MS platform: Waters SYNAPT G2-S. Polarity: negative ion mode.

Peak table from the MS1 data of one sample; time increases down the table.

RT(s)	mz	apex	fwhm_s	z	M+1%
72	323.096	2.8e2	4	-	-
72	121.029	2.7e2	9	-	-
72	348.088	2.4e2	7	-	-
72	241.002	2.2e2	12	-	-
72	428.035	2.1e2	10	-	-
72	284.089	1.8e2	6	-	-
72	426.071	1.7e2	11	-	-
72	166.976	1.5e2	10	-	-
73	174.077	2.1e3	4	-	-
73	200.057	2.1e3	4	-	-
73	507.137	1.6e3	4	-	-
73	101.024	1.5e3	4	-	-
73	279.018	7.2e2	4	-	-
73	156.066	6.2e2	4	-	-
73	254.067	5.1e2	4	-	-
73	490.122	3.4e2	5	-	-
73	186.040	2.6e2	5	-	-
73	367.028	2.2e2	10	-	-
73	248.024	1.3e2	13	-	-
74	218.067	1.6e3	4	-	-
74	363.088	1.5e3	5	-	-
74	170.082	1.1e3	4	-	-
74	170.046	1.0e3	5	-	-
74	188.056	9.9e2	4	-	-
74	295.130	8.4e2	3	-	-
74	194.928	8.4e2	5	-	-
74	160.025	4.3e2	7	-	-
74	217.977	3.7e2	8	-	-
74	203.019	3.2e2	6	-	-
74	111.019	1.8e2	6	-	-
74	244.083	1.6e2	6	-	-
75	289.057	2.3e3	4	-	-
75	319.067	2.1e3	6	-	-
75	172.061	1.4e3	4	-	-
75	162.023	1.4e3	6	-	-
75	257.077	1.3e3	3	-	-
75	204.087	1.3e3	4	-	-
75	329.051	1.2e3	3	-	-
75	308.082	1.1e3	7	-	-
75	295.104	6.9e2	3	-	-
75	128.071	5.0e2	10	-	-
75	189.088	4.6e2	4	-	-
75	230.067	4.5e2	5	-	-
75	304.104	4.3e2	11	-	-
75	505.084	3.8e2	3	-	-
75	126.056	2.7e2	6	-	-
75	363.037	2.5e2	5	-	-
75	260.078	2.5e2	10	-	-
75	351.035	2.4e2	6	-	-
76	167.035	2.0e3	7	-	-
76	399.945	1.9e3	4	1	10
76	277.003	9.0e2	4	-	-
76	381.014	8.1e2	5	-	-
76	362.051	5.4e2	6	-	-
76	440.085	4.7e2	9	-	-
76	180.911	3.2e2	6	-	-
76	406.050	1.7e2	9	-	-
76	310.059	1.3e2	7	-	-
77	143.035	2.3e3	5	-	-
77	657.099	1.2e3	5	-	-
77	313.055	8.2e2	7	-	-
77	134.047	7.3e2	5	-	-
77	183.028	6.8e2	6	-	-
77	117.055	5.6e2	5	-	-
77	148.041	3.5e2	7	-	-
77	343.066	3.3e2	6	-	-
77	470.095	2.8e2	5	-	-
77	145.016	2.3e2	10	-	-
77	194.961	1.4e2	10	-	-
79	369.008	1.8e3	6	1	16
79	263.023	1.4e3	5	-	-
79	303.030	1.2e3	5	-	-
79	248.969	1.1e3	6	-	-
79	325.017	9.1e2	6	-	-
79	520.071	8.4e2	5	-	-
79	406.964	6.6e2	7	-	-
79	243.097	6.5e2	6	-	-
79	292.959	5.8e2	6	-	-
79	357.042	5.7e2	6	-	-
79	314.941	5.1e2	5	-	-
79	482.082	3.1e2	13	-	-
79	447.113	2.2e2	7	-	-
79	373.009	2.1e2	6	-	-
79	383.030	1.8e2	12	-	-
79	395.000	1.6e2	6	-	-
80	218.997	1.9e3	5	-	-
80	298.070	1.4e3	3	-	-
80	481.071	1.2e3	5	-	-
80	202.072	1.1e3	6	-	-
80	493.084	7.9e2	7	-	-
80	232.028	5.4e2	6	-	-
80	130.087	5.3e2	7	-	-
80	244.998	3.7e2	14	-	-
80	549.113	3.5e2	13	-	-
80	151.001	3.1e2	10	-	-
80	320.935	3.0e2	8	-	-
80	340.992	2.8e2	5	-	-
80	158.081	2.7e2	8	-	-
80	133.050	2.5e2	6	-	-
80	401.035	2.4e2	8	-	-
80	515.069	2.0e2	14	-	-
80	199.942	1.5e2	7	-	-
80	393.018	1.4e2	10	-	-
81	250.039	1.3e3	4	-	-
81	383.120	1.0e3	4	-	-
81	147.066	1.0e3	6	-	-
81	337.079	5.9e2	6	-	-
81	317.099	3.5e2	5	-	-
81	218.012	2.9e2	19	-	-
82	186.077	2.3e3	7	1	11
82	360.039	8.5e2	3	-	-
82	673.085	2.2e2	4	-	-
83	108.045	1.1e3	8	-	-
83	200.002	6.5e2	5	-	-
83	254.991	6.2e2	12	-	-
83	281.991	4.7e2	5	-	-
83	114.092	4.2e2	6	-	-
83	243.101	1.6e2	5	-	-
83	415.092	1.5e2	7	-	-
84	141.019	6.6e2	3	-	-
84	142.087	6.1e2	7	-	-
84	417.104	4.6e2	4	-	-
84	716.225	2.2e2	6	-	-
85	155.035	6.9e2	4	-	-
85	231.993	3.7e2	14	-	-
85	192.979	3.5e2	9	-	-
85	426.072	2.0e2	5	-	-
86	144.066	1.4e3	4	-	-
86	143.035	1.2e3	6	-	-
86	439.019	8.8e2	5	1	15
86	341.049	7.2e2	7	-	-
86	197.057	4.6e2	3	-	-
86	311.038	4.4e2	10	-	-
86	274.038	2.8e2	4	-	-
86	310.968	1.7e2	10	-	-
86	573.136	1.6e2	8	-	-
86	103.003	1.4e2	14	-	-
87	424.038	2.2e3	6	1	22
87	326.052	1.7e3	5	-	-
87	652.084	1.7e3	4	-	-
87	323.099	8.5e2	8	-	-
87	278.071	6.7e2	8	-	-
87	398.147	5.5e2	6	1	20
87	283.093	4.9e2	4	-	-
87	273.061	4.0e2	8	-	-
87	226.072	3.6e2	7	-	-
87	187.024	3.1e2	12	-	-
87	179.056	2.6e2	8	-	-
87	657.100	2.4e2	5	-	-
87	131.035	2.2e2	7	-	-
87	202.107	1.6e2	4	-	-
88	200.093	2.2e3	5	-	-
88	250.039	1.4e3	5	-	-
88	344.099	1.3e3	6	-	-
88	210.038	1.1e3	6	-	-
88	432.125	1.0e3	8	-	-
88	338.053	8.6e2	9	-	-
88	301.104	7.5e2	8	-	-
88	481.109	6.7e2	5	-	-
88	259.094	5.0e2	8	-	-
88	157.014	4.3e2	6	-	-
88	663.137	3.9e2	5	-	-
88	149.009	2.2e2	12	-	-
90	241.083	1.4e3	5	-	-
90	170.046	1.4e3	6	-	-
90	205.071	9.9e2	7	-	-
90	172.097	8.8e2	6	-	-
90	126.056	8.3e2	5	-	-
90	290.089	6.2e2	7	-	-
90	188.056	4.4e2	9	-	-
90	278.069	4.3e2	6	-	-
90	450.072	4.2e2	4	-	-
90	266.092	3.5e2	7	-	-
90	187.061	3.4e2	11	-	-
90	297.083	3.1e2	9	-	-
90	538.143	2.0e2	8	-	-
91	219.077	2.1e3	4	-	-
91	157.077	1.2e3	3	-	-
91	197.093	4.2e2	5	-	-
91	165.019	2.2e2	8	-	-
92	561.076	1.9e3	3	-	-
92	299.076	1.2e3	7	-	-
92	245.060	1.0e3	4	-	-
92	299.124	1.0e3	3	-	-
92	345.130	1.0e3	3	-	-
92	345.082	7.3e2	6	-	-
92	264.055	3.7e2	4	-	-
92	159.066	3.6e2	7	-	-
92	226.035	3.1e2	4	-	-
92	287.075	1.5e2	6	-	-
93	213.088	2.3e3	5	-	-
93	137.035	2.2e3	4	-	-
93	289.057	1.8e3	4	-	-
93	251.114	1.6e3	5	-	-
93	379.034	1.6e3	7	-	-
93	454.194	1.2e3	10	-	-
93	195.033	1.1e3	5	-	-
93	171.066	9.4e2	5	-	-
93	269.079	7.8e2	5	-	-
93	519.097	5.3e2	8	-	-
